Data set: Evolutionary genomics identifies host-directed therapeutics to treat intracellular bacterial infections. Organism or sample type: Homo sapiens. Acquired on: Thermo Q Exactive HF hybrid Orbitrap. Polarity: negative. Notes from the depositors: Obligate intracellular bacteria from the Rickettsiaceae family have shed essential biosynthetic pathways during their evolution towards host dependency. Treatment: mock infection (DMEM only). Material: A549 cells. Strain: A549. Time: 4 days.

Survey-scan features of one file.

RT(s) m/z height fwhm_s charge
385 870.6247 4.1e6 5 1
385 738.5461 2.8e6 8 1
385 856.6078 2.8e6 5 1
386 776.5611 5.0e6 5 1
386 726.5459 3.0e7 11 1
388 820.6093 8.4e6 5 1
388 806.5932 5.4e6 5 1
389 703.5455 2.9e6 12 1
391 855.6651 2.0e6 6 1
391 753.5646 4.9e6 5 1
391 728.5551 4.1e6 11 1
392 829.6099 4.3e6 6 1
392 869.6772 3.5e6 6 1
392 846.6247 5.3e7 6 1
392 832.6096 3.4e7 6 1
393 739.5493 2.0e6 6 1
395 768.5565 5.5e7 6 1
395 738.5458 3.8e6 6 -
395 794.5722 3.6e6 9 1
395 1556.1641 2.0e6 4 1
396 625.5060 2.3e6 11 1
396 582.5476 1.1e7 4 1
396 568.5318 7.2e6 4 1
396 565.5322 2.6e6 4 1
398 859.6273 3.5e6 8 -
398 802.5772 3.1e6 4 1
399 872.6401 1.1e7 9 1
399 776.5614 1.6e7 4 1
399 718.5408 9.8e6 4 1
399 844.6084 8.7e6 4 1
399 870.6252 6.8e6 4 1
399 858.6239 6.8e6 9 -
399 741.3219 4.4e6 4 1
399 856.6457 3.4e6 4 1
399 842.6304 2.3e6 5 1
399 701.5372 2.2e6 4 -
400 627.5331 5.1e6 4 1
400 651.5217 4.0e6 10 1
400 624.5583 3.2e6 5 1
400 637.5058 2.4e6 10 1
400 610.5425 2.2e6 5 1
400 869.6789 2.7e6 6 1
400 738.3475 2.5e6 5 1
404 752.5608 2.0e7 8 1
404 744.5567 1.2e8 6 1
404 1490.1174 4.4e6 5 1
404 714.5458 2.4e6 11 1
407 794.5722 2.9e6 5 1
407 857.6805 2.4e6 5 1
408 820.5879 3.1e6 6 1
409 842.6305 1.9e6 5 1
410 692.3414 2.8e7 5 1
410 770.5720 1.0e7 12 1
410 856.6457 3.1e6 5 1
410 830.6302 1.1e7 5 1
410 816.6144 7.3e6 6 1
410 755.5770 2.1e6 8 1
412 780.5889 1.9e6 7 1
413 792.6142 6.3e6 6 1
413 806.6300 9.3e6 6 1
414 778.5770 7.1e6 12 1
414 752.5616 5.4e7 6 1
414 623.5743 6.2e6 5 1
414 609.5585 5.6e6 5 1
415 626.5489 4.2e6 5 1
415 529.4632 7.8e6 4 1
418 832.6458 1.5e7 6 1
418 818.6302 9.6e6 6 1
419 702.5458 2.0e6 5 -
422 844.6461 2.0e6 7 1
423 728.5617 4.6e7 6 1
424 796.5878 5.7e6 6 1
425 778.5770 4.3e6 6 1
425 854.6777 2.8e6 7 1
426 797.6514 2.2e6 6 -
427 871.6930 4.7e7 6 1
427 857.6776 3.1e7 6 1
427 677.5374 1.9e6 5 1
429 845.6779 1.3e7 5 1
429 831.6621 8.7e6 6 1
429 529.4632 8.7e7 5 1
429 754.5771 9.9e6 8 1
429 731.5798 1.9e6 7 1
431 860.6400 3.8e6 6 -
432 874.6567 5.1e6 7 1
432 897.7094 2.0e6 6 1
432 423.4212 5.8e6 5 1
432 861.6422 3.5e6 10 1
433 844.6531 2.2e6 6 1
434 798.6468 2.1e6 6 1
434 900.6722 4.2e6 11 1
435 872.6410 3.9e6 6 1
435 886.6546 2.5e6 10 -
436 756.5898 2.5e6 11 1
437 653.5377 7.3e6 7 1
437 689.5377 6.3e6 5 1
437 639.5219 3.8e6 6 1
437 629.4931 2.1e6 5 1
437 636.5222 1.9e6 6 1
437 703.5534 9.4e6 5 1
437 686.5382 3.3e6 6 1
437 706.5281 2.9e6 4 1
437 656.5124 2.3e6 6 1
438 679.5093 1.8e6 4 1
438 887.6588 5.9e6 5 1
438 870.6665 3.1e6 5 -
438 723.5911 2.3e6 5 1
439 746.5724 2.1e6 5 1
439 824.6627 2.9e6 5 1
440 884.6852 1.0e7 6 1
440 682.5295 2.1e6 6 1
441 679.5532 1.3e7 5 1
441 665.5377 6.9e6 5 1
441 766.3787 4.4e6 4 1
441 926.6884 2.5e6 8 1
441 873.7096 1.0e7 4 1
441 871.6625 8.3e6 5 1
441 844.6460 4.3e6 5 -
441 868.6906 1.6e7 4 1
441 780.5932 1.6e7 5 1
441 769.3531 1.2e7 4 1
441 772.5878 8.8e6 5 1
441 854.6748 7.3e6 5 1
441 845.6480 4.4e6 5 1
441 662.5380 3.7e6 5 -
441 655.5650 3.5e6 5 1
441 847.6933 3.4e6 5 1
441 678.6056 2.9e6 4 1
441 833.6781 2.4e6 4 1
442 842.6748 5.0e6 6 1
442 681.5815 4.4e6 12 1
442 828.6592 1.9e6 5 1
443 798.6038 8.4e6 11 1
443 848.6191 4.1e6 7 1
445 871.6981 4.5e6 6 -
445 822.6041 2.8e6 6 1
445 885.7099 2.7e6 6 1
447 680.5792 2.9e6 5 -
447 824.6196 2.1e6 15 -
448 704.6215 7.5e6 5 1
448 690.6056 4.7e6 5 1
448 707.5961 1.3e7 6 1
448 527.4476 1.3e7 5 1
448 859.6942 9.8e6 6 1
448 845.6799 6.7e6 5 1
449 884.6830 2.2e6 6 1
451 720.3731 2.2e7 5 1
453 872.6854 7.3e6 6 1
453 858.6673 3.0e6 7 1
453 812.6628 2.2e6 5 1
453 780.5953 1.9e6 6 1
455 889.7041 7.1e6 6 1
455 875.6915 4.0e6 5 1
456 1194.8112 2.4e6 6 1
457 707.5962 1.0e7 6 1
457 860.6767 6.0e6 7 1
457 704.6215 4.5e6 5 1
457 846.6611 4.2e6 6 1
457 690.6055 2.8e6 6 -
457 654.5812 2.4e6 5 1
457 705.5691 2.1e6 6 1
457 680.5793 2.0e6 5 -
458 681.5805 2.1e6 6 1
460 727.6204 2.0e6 6 -
461 756.5928 1.2e7 6 1
461 695.5961 4.0e6 5 1
462 725.6067 6.3e6 5 1
462 698.5875 2.2e6 5 -
463 699.5907 6.6e6 4 1
463 672.5719 2.0e6 4 1
464 782.6085 4.7e6 9 1
464 899.7247 7.9e6 5 1
464 885.7093 5.7e6 5 -
464 636.5944 2.1e6 5 1
465 696.6166 2.8e6 4 1
466 856.6925 3.9e6 8 1
468 859.6932 3.9e7 6 1
468 705.5689 1.7e7 5 1
468 691.5532 1.2e7 5 1
468 688.5538 5.6e6 5 1
468 873.7085 5.6e7 6 1
468 799.6624 2.6e6 6 1
469 941.6974 1.9e6 8 -
469 708.6159 4.3e6 5 1
469 662.6101 4.2e6 5 1
469 722.6320 6.6e6 6 1
469 955.7145 2.1e6 8 -
471 725.6065 7.3e6 4 1
471 914.6868 3.4e6 8 -
471 902.6888 2.4e6 12 1
472 928.7036 4.9e6 9 1
472 915.6908 3.3e6 7 1
472 872.6857 1.8e7 6 -
472 910.7125 3.3e6 5 1
473 826.6785 1.6e7 6 1
473 940.6685 2.0e6 4 1
473 886.7013 5.2e7 6 1
473 889.6744 2.9e7 4 1
473 862.6568 7.9e6 5 1
473 968.7041 4.0e6 5 1
